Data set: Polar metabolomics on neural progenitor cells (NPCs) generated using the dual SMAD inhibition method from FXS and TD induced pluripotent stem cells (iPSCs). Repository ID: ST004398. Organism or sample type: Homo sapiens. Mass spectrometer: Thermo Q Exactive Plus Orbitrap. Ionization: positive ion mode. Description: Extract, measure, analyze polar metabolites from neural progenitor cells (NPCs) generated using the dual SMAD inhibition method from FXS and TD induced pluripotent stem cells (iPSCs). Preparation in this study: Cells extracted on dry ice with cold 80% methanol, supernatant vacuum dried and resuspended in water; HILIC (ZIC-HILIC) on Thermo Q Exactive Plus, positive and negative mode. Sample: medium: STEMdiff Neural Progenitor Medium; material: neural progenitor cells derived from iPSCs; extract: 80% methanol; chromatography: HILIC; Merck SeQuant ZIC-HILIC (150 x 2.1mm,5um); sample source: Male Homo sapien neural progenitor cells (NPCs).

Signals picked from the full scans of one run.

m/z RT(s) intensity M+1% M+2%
144.982 49 2.8e6 5 48
97.076 49 2.7e6 - -
98.072 49 1.5e6 - -
124.087 49 9.5e5 - -
110.072 49 9.4e5 - -
97.076 86 3.3e6 - -
73.077 86 3.3e6 4 -
112.087 86 1.2e6 - -
237.196 92 8.0e5 17 -
339.289 109 3.1e6 20 -
577.518 109 8.3e5 43 -
627.534 111 1.7e6 39 -
788.543 111 1.3e6 43 -
904.589 111 1.0e6 50 -
790.559 111 1.0e6 50 20
814.558 111 8.9e5 45 -
812.543 111 8.1e5 51 -
906.604 111 7.0e5 48 -
629.550 112 1.2e6 43 13
766.536 114 2.0e6 47 -
750.541 114 1.1e6 50 -
663.453 114 9.6e5 47 -
724.527 114 8.3e5 46 -
752.557 114 8.0e5 40 -
490.425 114 7.6e5 34 -
742.537 114 6.8e5 52 -
768.553 115 1.7e6 43 26
808.584 116 1.8e6 50 -
744.553 116 1.6e6 47 -
716.522 116 7.3e5 50 -
784.584 118 7.2e6 50 -
782.568 118 2.8e6 50 -
756.553 118 2.5e6 46 -
340.248 118 7.1e5 - -
732.553 119 3.2e7 43 -
758.569 119 2.0e7 45 -
786.600 119 1.8e7 48 -
393.285 119 5.0e6 22 -
730.538 119 4.4e6 44 -
328.211 119 3.9e6 17 -
704.522 119 3.7e6 39 -
810.599 119 2.9e6 55 -
295.190 119 2.8e6 19 -
376.259 119 2.2e6 20 -
812.614 119 2.1e6 47 -
81.394 119 1.7e6 - -
312.217 119 1.5e6 22 -
84.285 119 9.9e5 - -
87.399 119 8.8e5 - -
184.073 119 6.8e5 - -
760.584 121 5.0e7 45 12
415.211 121 1.1e7 25 4
706.538 121 1.0e7 41 10
413.253 121 5.2e6 23 -
311.185 121 4.7e6 16 -
432.238 121 4.7e6 28 4
84.509 121 2.5e6 - -
460.269 121 1.6e6 29 -
119.086 121 1.4e6 - -
678.506 121 1.2e6 47 10
84.620 121 1.1e6 - -
356.243 121 9.8e5 24 -
387.192 121 9.2e5 25 -
293.174 121 8.6e5 21 -
387.180 122 3.3e6 27 -
404.206 122 2.0e6 23 -
429.248 122 2.0e6 25 -
86.097 124 2.6e6 - -
734.568 125 9.5e6 39 9
703.574 125 2.7e6 44 19
746.605 125 1.6e6 - -
814.630 125 9.5e5 45 -
103.076 126 4.5e6 10 -
267.180 126 2.7e6 13 10
575.351 126 7.5e5 68 -
240.180 128 1.0e8 11 1
284.207 128 2.5e7 14 -
223.154 128 2.3e7 12 -
788.613 128 4.3e6 39 12
147.102 128 2.7e6 - -
531.325 128 2.2e6 65 -
553.338 128 1.6e6 59 -
467.301 128 1.4e6 49 -
331.205 128 8.1e5 - -
77.157 128 7.5e5 - -
268.212 128 7.2e5 - -
74.711 128 6.9e5 - -
79.603 128 6.9e5 - -
487.299 129 5.0e6 49 -
509.312 129 3.9e6 56 -
445.288 129 1.5e6 38 -
912.537 129 1.3e6 48 -
747.608 129 9.4e5 - -
645.733 129 8.4e5 - -
956.563 129 8.0e5 48 -
82.105 129 7.9e5 - -
443.272 131 5.8e6 42 -
465.285 131 5.6e6 49 -
615.713 131 3.2e6 84 -
870.525 131 2.5e6 87 -
824.484 131 2.3e6 47 -
399.246 131 2.1e6 16 -
528.664 131 1.9e6 - -
868.510 131 1.9e6 43 -
423.275 131 1.6e6 43 -
740.458 131 1.4e6 25 -
401.262 131 1.3e6 42 -
507.310 131 1.3e6 73 -
536.661 131 1.1e6 56 -
72.321 131 1.0e6 - -
489.314 131 8.1e5 74 -
86.941 131 7.8e5 - -
659.739 131 7.3e5 - -
716.435 132 3.5e7 71 -
738.448 132 3.0e7 77 -
760.461 132 2.3e7 67 -
782.474 132 1.7e7 76 -
527.661 132 1.2e7 86 -
557.012 132 1.2e7 87 -
804.487 132 9.4e6 87 -
571.687 132 8.0e6 87 -
586.362 132 6.7e6 82 -
826.500 132 6.4e6 85 -
421.259 132 4.8e6 41 -
848.513 132 4.0e6 95 -
780.458 132 2.6e6 40 -
736.432 132 2.4e6 37 -
630.723 132 2.2e6 - -
79.603 132 1.8e6 - -
82.049 132 1.5e6 - -
77.213 132 1.5e6 - -
652.403 132 1.3e6 - -
892.539 132 1.3e6 91 -
645.064 132 1.2e6 89 -
84.495 132 1.1e6 - -
377.233 132 9.6e5 47 -
496.340 132 8.6e5 30 -
914.551 132 7.3e5 110 -
528.998 132 7.2e5 - -
729.934 132 7.2e5 60 -
608.386 132 7.1e5 - -
694.422 133 4.0e7 73 -
542.336 133 1.3e7 79 -
483.635 133 5.2e6 86 -
601.038 133 4.3e6 119 -
77.158 133 2.1e6 - -
692.406 133 1.8e6 31 -
521.985 133 1.3e6 69 -
454.283 133 8.9e5 87 -
551.336 133 8.8e5 103 -
648.379 133 8.6e5 42 -
604.353 133 8.3e5 27 -
84.551 133 7.4e5 - -
564.360 133 7.2e5 - -
672.408 135 4.5e7 65 -
650.395 135 4.2e7 66 -
512.985 135 1.2e7 81 -
498.310 135 9.5e6 64 -
468.959 135 2.7e6 78 -
74.712 135 2.3e6 - -
72.266 135 2.2e6 - -
74.767 135 1.4e6 - -
72.322 135 1.4e6 - -
79.659 135 1.3e6 - -
619.869 135 1.2e6 87 -
641.882 135 1.2e6 63 -
492.635 135 1.1e6 95 -
399.748 135 1.1e6 33 -
631.057 135 1.1e6 - -
685.908 135 9.5e5 44 -
477.959 135 8.0e5 90 -
660.073 135 7.6e5 - -
628.382 136 3.9e7 64 -
606.369 136 3.3e7 59 -
584.356 136 2.7e7 59 -
562.343 136 1.9e7 58 -
597.856 136 1.7e6 42 -
197.117 136 1.7e6 - -
663.895 136 1.3e6 84 -
520.333 136 9.9e5 - -
537.330 136 7.5e5 - -
509.803 136 6.8e5 69 -
540.330 138 1.3e7 54 -
518.317 138 7.9e6 47 -
496.304 138 4.5e6 60 -
226.165 138 1.4e6 - -
575.842 138 1.3e6 77 -
476.307 138 1.2e6 23 -
553.829 138 1.1e6 - -
531.816 138 1.0e6 62 -
707.921 138 1.0e6 87 -
144.982 138 8.9e5 - -
244.191 138 7.7e5 - -
209.138 139 6.6e6 8 -
474.291 139 2.5e6 57 -
432.280 139 1.5e6 16 -
226.180 139 1.1e6 - -
388.254 140 1.5e6 - -
452.278 140 1.5e6 59 -
165.112 142 7.0e6 8 -
182.139 142 1.7e6 - -
344.227 143 1.3e6 19 -
300.201 145 1.2e6 - -
299.149 146 3.0e7 16 2
135.080 146 1.8e7 10 -
165.076 146 1.3e7 6 -
344.206 146 7.8e6 17 -
107.086 146 4.2e6 9 -
316.175 146 3.0e6 15 -
129.055 146 2.6e6 - -
119.086 146 2.1e6 10 -
147.065 146 1.7e6 - -
192.159 146 1.5e6 - -
91.055 146 1.5e6 - -
111.044 146 1.1e6 - -
619.272 146 1.0e6 - -
325.145 146 8.5e5 - -
83.050 146 8.2e5 - -
281.138 146 7.6e5 - -
420.149 146 7.0e5 - -
105.070 146 6.9e5 - -
321.131 148 8.4e6 17 -
337.104 148 1.5e6 18 -
239.149 148 1.4e6 - -
418.389 149 1.1e6 32 -
195.123 150 9.2e5 - -
261.110 152 7.6e5 - -
86.097 153 3.8e6 - -
418.352 153 9.4e5 - -
114.092 155 5.7e6 7 -
104.071 155 9.8e5 - -
181.026 157 1.3e6 - -
360.362 163 1.1e7 25 3
86.097 163 4.9e6 - -
245.136 163 2.2e6 - -
104.107 163 9.9e5 - -
289.162 163 7.5e5 15 -
144.982 167 1.1e6 - -
72.081 169 7.7e5 - -
379.238 169 6.9e5 - -
332.331 172 5.8e7 25 3
362.326 172 6.5e6 23 3
298.097 177 8.2e5 - -
304.300 180 2.8e7 - -
305.303 185 6.2e6 11 -
192.069 185 1.1e6 9 -
79.022 189 3.0e6 2 5
123.055 192 1.0e7 7 -
362.290 193 9.0e5 23 -
104.071 200 9.5e5 - -
144.066 202 1.9e6 6 -
148.043 202 8.5e5 6 -
178.123 203 1.8e6 12 -
176.038 203 9.0e5 6 -
144.982 204 2.5e6 - -
146.980 204 1.1e6 - -
246.170 207 1.6e6 13 -
306.264 219 2.6e6 18 -
152.071 222 2.1e6 10 -
146.027 222 1.6e6 8 5
170.081 223 2.2e7 8 1
271.075 223 2.5e6 12 5
73.077 229 3.3e6 - -
276.196 229 2.3e6 - -
168.066 229 9.8e5 8 -
83.061 229 7.1e5 - -
232.154 235 1.4e7 12 1
86.097 235 6.5e6 - -
123.055 236 3.7e6 - -
171.149 245 6.0e6 - -
97.076 245 2.9e6 - -
111.092 245 1.3e6 - -
144.982 245 1.2e6 - -
101.108 245 8.5e5 - -
310.216 249 7.9e5 16 -
465.206 253 2.8e6 - -
907.423 253 2.7e6 44 26
88.076 253 1.9e6 - -
222.116 254 1.5e8 10 4
443.224 254 1.4e7 19 8
267.173 254 5.7e6 12 5
686.315 254 3.2e6 32 18
140.038 254 1.9e6 5 4
664.333 254 1.5e6 37 14
73.077 257 1.7e6 - -
134.027 257 8.5e5 - -
86.097 259 9.9e6 5 -
97.076 259 4.1e6 - -
260.072 259 3.2e6 - -
130.159 259 2.9e6 - -
136.062 259 2.5e6 - -
240.180 259 2.1e6 - -
104.107 259 2.0e6 - -
158.096 259 1.9e6 - -
111.092 259 1.8e6 - -
112.087 259 1.4e6 - -
101.108 259 1.4e6 - -
144.982 259 1.3e6 - -
124.087 259 1.2e6 - -
245.136 259 1.0e6 - -
215.154 259 8.6e5 - -
83.061 259 7.9e5 - -
466.209 259 6.9e5 - -
95.061 259 6.8e5 - -
284.206 259 6.8e5 - -
244.098 262 8.0e6 9 5
463.208 262 1.3e6 17 -
92.037 262 8.2e5 - -
220.109 263 9.8e5 - -
220.118 266 2.0e8 10 -
136.062 266 4.0e6 7 -
246.114 266 2.0e6 11 -
184.097 266 1.9e6 8 -
90.055 266 1.1e6 - -
324.091 266 9.6e5 - -
242.100 267 1.7e7 - -
202.107 267 4.7e6 11 -
245.095 267 1.6e6 - -
258.074 267 1.2e6 - -
221.115 267 8.0e5 - -
104.071 269 1.0e6 - -
243.103 271 1.7e6 12 -
98.072 271 1.4e6 - -
123.055 273 3.4e6 - -
114.066 276 6.1e6 4 -
90.055 276 1.3e6 - -
97.076 277 1.5e6 - -
86.097 278 7.3e6 - -
218.139 280 1.9e6 12 -
144.982 281 1.4e6 - -
104.071 281 1.1e6 - -
132.066 281 7.9e5 - -
86.061 286 1.3e6 - -
123.055 287 3.6e6 - -
166.086 288 5.7e7 10 -
120.081 288 3.2e7 9 -
97.076 288 2.5e6 - -
88.076 288 2.3e6 - -
103.055 288 2.2e6 8 -
104.107 288 1.4e6 - -
73.077 288 1.4e6 - -
118.065 288 8.5e5 9 -
171.113 290 2.1e6 - -
158.096 290 1.7e6 11 -
234.077 291 1.1e6 - -
210.050 291 1.0e6 9 -
88.076 294 4.6e6 - -
86.097 298 3.0e6 - -
97.076 298 1.6e6 - -
88.076 300 1.1e7 4 -
161.092 300 8.3e5 10 -
114.055 306 7.4e5 - -
112.051 306 7.4e5 - -
74.097 310 3.1e6 - -
72.081 310 1.5e6 - -
104.071 311 1.3e6 - -
200.176 314 7.0e5 11 -
228.098 316 8.9e5 10 -
132.102 317 4.1e7 0 -
86.097 317 1.4e7 6 -
133.105 317 2.9e6 2 -
241.079 321 1.1e6 - -
277.062 323 3.5e6 8 -
283.069 323 8.8e5 - -
74.097 324 3.2e6 - -
152.082 324 1.1e6 - -
219.097 326 7.7e6 12 -
110.071 326 5.5e6 8 -
130.050 326 1.7e6 - -
162.076 326 1.7e6 - -
180.077 326 1.2e6 - -
199.084 326 1.2e6 - -
198.087 327 1.2e8 9 1
88.076 327 2.2e6 - -
156.077 328 1.8e6 - -
92.037 328 8.1e5 - -
204.123 330 6.0e7 9 1
239.082 330 8.1e5 - -
99.091 330 7.7e5 - -
198.080 330 7.6e5 - -
436.185 331 3.6e6 21 -
83.061 331 8.7e5 - -
239.226 333 1.1e6 - -
297.158 333 1.0e6 - -
311.174 333 9.8e5 - -
284.163 334 8.8e6 - -
118.086 334 7.0e6 - -
370.200 334 6.7e6 19 5
131.118 334 1.4e6 - -
240.913 334 1.2e6 - -
237.318 334 1.2e6 - -
99.091 334 9.2e5 - -
976.385 334 6.9e5 82 -
239.106 335 1.1e9 9 5
477.204 335 2.4e8 19 8
86.097 335 1.3e7 7 -
715.303 335 9.9e6 28 15
312.195 335 8.8e5 - -
152.037 335 7.6e5 - -
240.104 337 6.1e6 - -
